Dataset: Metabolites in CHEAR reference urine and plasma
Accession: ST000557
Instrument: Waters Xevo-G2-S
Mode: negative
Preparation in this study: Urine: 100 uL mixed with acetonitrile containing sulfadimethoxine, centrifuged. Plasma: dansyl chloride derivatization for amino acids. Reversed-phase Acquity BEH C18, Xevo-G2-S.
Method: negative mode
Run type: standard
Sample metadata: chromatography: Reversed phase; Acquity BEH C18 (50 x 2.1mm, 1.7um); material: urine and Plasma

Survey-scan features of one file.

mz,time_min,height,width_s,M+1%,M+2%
865.012,1.74,3.1e3,10,-,-
425.008,1.74,3.1e3,11,-,-
271.004,1.74,3.0e3,13,-,-
477.020,1.74,2.5e3,11,-,-
889.055,1.74,2.4e3,19,-,-
449.014,1.74,2.4e3,8,-,-
535.027,1.74,2.3e3,11,-,-
877.023,1.74,2.1e3,11,-,-
437.017,1.75,3.8e3,6,-,-
330.983,1.75,3.7e3,10,-,-
320.982,1.75,3.5e3,8,-,-
801.023,1.75,3.3e3,17,-,-
359.012,1.75,3.0e3,8,-,-
527.020,1.75,3.0e3,13,-,-
833.028,1.75,2.9e3,8,-,-
687.020,1.75,2.8e3,11,-,-
371.006,1.75,2.7e3,7,-,-
463.012,1.75,2.7e3,10,-,-
623.013,1.75,2.6e3,9,-,-
608.993,1.75,2.4e3,18,-,-
345.013,1.75,1.9e3,10,-,-
653.007,1.77,3.7e3,19,-,-
639.026,1.77,3.5e3,10,-,-
668.995,1.77,3.5e3,7,-,-
450.991,1.77,3.3e3,5,-,-
763.005,1.77,3.1e3,17,-,-
704.998,1.77,3.1e3,7,-,-
695.007,1.77,3.0e3,21,-,-
597.027,1.77,3.0e3,11,-,-
589.019,1.77,3.0e3,15,-,-
591.026,1.77,3.0e3,9,-,-
358.978,1.77,2.9e3,13,-,-
564.990,1.77,2.8e3,12,-,-
657.029,1.77,2.6e3,10,-,-
673.033,1.77,2.6e3,11,-,-
448.993,1.79,3.7e3,6,-,-
236.975,1.79,3.7e3,20,-,-
751.033,1.79,3.4e3,5,-,-
841.011,1.79,3.1e3,7,-,-
310.984,1.79,3.1e3,6,-,-
670.991,1.79,2.5e3,11,-,-
905.049,1.79,2.5e3,8,-,-
279.007,1.80,3.5e3,11,-,-
236.998,1.80,3.5e3,13,-,-
596.992,1.80,3.2e3,18,-,-
476.989,1.80,3.0e3,6,-,-
835.040,1.80,2.9e3,6,-,-
206.983,1.80,2.3e3,5,-,-
683.005,1.82,3.8e3,7,-,-
769.033,1.82,3.7e3,6,-,-
570.990,1.82,3.7e3,12,-,-
580.997,1.82,3.6e3,14,-,-
602.999,1.82,3.6e3,17,-,-
679.031,1.82,3.5e3,19,-,-
667.010,1.82,3.5e3,7,-,-
531.024,1.82,3.4e3,8,-,-
496.993,1.82,3.4e3,11,-,-
463.002,1.82,3.1e3,14,-,-
470.986,1.82,3.1e3,8,-,-
611.032,1.82,2.9e3,6,-,-
593.017,1.84,3.8e3,13,-,-
387.013,1.84,3.7e3,13,-,-
447.011,1.84,3.6e3,52,-,-
691.031,1.84,3.5e3,30,-,-
162.999,1.84,3.5e3,23,-,-
819.010,1.84,3.4e3,6,-,-
494.991,1.84,3.3e3,17,-,-
378.981,1.84,3.2e3,12,-,-
779.041,1.84,3.1e3,13,-,-
453.021,1.84,3.0e3,16,-,-
158.939,1.84,2.9e3,13,-,-
879.037,1.84,2.7e3,10,-,-
421.021,1.84,2.6e3,10,-,-
353.014,1.84,2.6e3,12,-,-
943.050,1.84,2.4e3,11,-,-
458.984,1.86,3.8e3,13,-,-
482.989,1.86,3.8e3,22,-,-
715.034,1.86,3.7e3,14,-,-
209.004,1.86,3.6e3,10,-,-
352.978,1.86,3.6e3,16,-,-
713.009,1.86,3.5e3,5,-,-
338.977,1.86,3.3e3,9,-,-
429.014,1.86,3.0e3,8,-,-
609.039,1.86,2.8e3,10,-,-
485.024,1.86,2.7e3,7,-,-
542.985,1.86,2.6e3,10,-,-
525.001,1.87,3.8e3,19,-,-
234.986,1.87,3.5e3,10,-,-
793.031,1.87,3.1e3,5,-,-
616.999,1.87,2.9e3,6,-,-
461.020,1.87,2.9e3,6,-,-
84.939,1.87,2.8e3,18,-,-
765.006,1.87,2.3e3,6,-,-
767.004,1.87,2.1e3,9,-,-
278.976,1.89,3.7e3,9,-,-
689.033,1.89,3.6e3,14,-,-
719.019,1.89,3.6e3,9,-,-
757.012,1.89,3.5e3,17,-,-
282.992,1.89,3.5e3,11,-,-
315.001,1.89,3.5e3,10,-,-
258.984,1.89,3.4e3,10,-,-
763.023,1.89,3.1e3,6,-,-
306.980,1.89,3.1e3,5,-,-
325.013,1.89,3.0e3,9,-,-
187.001,1.89,2.9e3,13,-,-
651.039,1.89,2.2e3,9,-,-
683.026,1.91,3.5e3,7,-,-
375.012,1.91,3.3e3,11,-,-
566.992,1.91,3.1e3,12,-,-
576.994,1.91,3.0e3,16,-,-
557.026,1.91,2.9e3,20,-,-
643.026,1.93,3.5e3,6,-,-
797.027,1.93,3.4e3,21,-,-
583.013,1.93,3.2e3,10,-,-
282.978,1.93,3.2e3,13,-,-
635.002,1.93,3.1e3,5,-,-
538.999,1.93,3.0e3,6,-,-
437.027,1.93,3.0e3,10,-,-
569.029,1.93,2.9e3,4,-,-
511.019,1.93,2.8e3,10,-,-
811.042,1.93,2.8e3,7,-,-
620.994,1.93,2.7e3,8,-,-
418.975,1.93,2.3e3,9,-,-
678.993,1.93,2.1e3,8,-,-
585.026,1.94,3.7e3,11,-,-
545.031,1.94,3.7e3,8,-,-
365.005,1.94,3.6e3,7,-,-
506.989,1.94,3.3e3,12,-,-
625.032,1.94,3.0e3,8,-,-
185.004,1.94,3.0e3,5,-,-
685.013,1.94,2.9e3,4,-,-
392.977,1.96,3.6e3,5,-,-
402.994,1.96,3.6e3,14,-,-
587.003,1.96,3.6e3,14,-,-
208.982,1.96,3.5e3,11,-,-
823.037,1.96,3.5e3,11,-,-
451.021,1.96,3.5e3,20,-,-
571.016,1.96,3.2e3,11,-,-
233.007,1.96,3.2e3,12,-,-
785.023,1.96,3.1e3,7,-,-
581.010,1.96,3.1e3,8,-,-
494.985,1.96,2.6e3,6,-,-
334.972,1.96,2.5e3,9,-,-
260.979,1.96,2.3e3,14,-,-
231.010,1.96,2.0e3,6,-,-
747.011,1.98,3.8e3,25,-,-
335.010,1.98,3.6e3,18,-,-
240.996,1.98,3.6e3,9,-,-
428.981,1.98,3.5e3,16,-,-
248.993,1.98,3.4e3,9,-,-
303.008,1.98,3.2e3,7,-,-
385.017,1.98,3.1e3,24,-,-
715.014,1.98,2.9e3,7,-,-
374.975,1.98,2.9e3,9,-,-
855.041,1.98,2.7e3,6,-,-
667.024,1.98,2.5e3,10,-,-
370.978,2.00,3.7e3,15,-,-
476.990,2.00,3.7e3,10,-,-
445.011,2.00,3.5e3,13,-,-
518.993,2.00,3.5e3,19,-,-
278.994,2.00,3.3e3,10,-,-
178.993,2.00,3.3e3,19,-,-
723.005,2.00,3.2e3,10,-,-
729.000,2.00,3.2e3,20,-,-
272.983,2.00,2.9e3,10,-,-
336.979,2.00,2.8e3,10,-,-
727.005,2.00,2.8e3,9,-,-
450.993,2.01,3.7e3,13,-,-
502.993,2.01,3.5e3,17,-,-
775.007,2.01,3.4e3,9,-,-
547.029,2.01,3.0e3,10,-,-
655.001,2.01,2.6e3,19,-,-
711.019,2.01,2.5e3,7,-,-
368.972,2.01,2.5e3,4,-,-
345.007,2.03,3.8e3,18,-,-
367.008,2.03,3.6e3,7,-,-
448.978,2.03,3.4e3,16,-,-
283.009,2.03,3.0e3,6,-,-
284.980,2.03,2.4e3,5,-,-
717.017,2.05,3.6e3,8,-,-
404.982,2.05,3.1e3,13,-,-
481.025,2.05,2.9e3,11,-,-
713.036,2.05,2.8e3,8,-,-
298.976,2.05,2.6e3,8,-,-
635.008,2.06,3.8e3,7,-,-
427.000,2.06,3.8e3,6,-,-
294.978,2.06,3.6e3,14,-,-
367.013,2.06,3.6e3,7,-,-
346.977,2.06,3.3e3,18,-,-
697.050,2.06,3.2e3,8,-,-
441.017,2.06,3.1e3,10,-,-
187.003,2.06,3.0e3,6,-,-
588.998,2.06,2.7e3,8,-,-
190.994,2.06,2.2e3,11,-,-
425.020,2.06,2.2e3,11,-,-
613.024,2.08,3.7e3,9,-,-
397.016,2.08,3.5e3,21,-,-
328.981,2.08,3.4e3,4,-,-
421.021,2.08,3.3e3,12,-,-
803.031,2.08,3.2e3,5,-,-
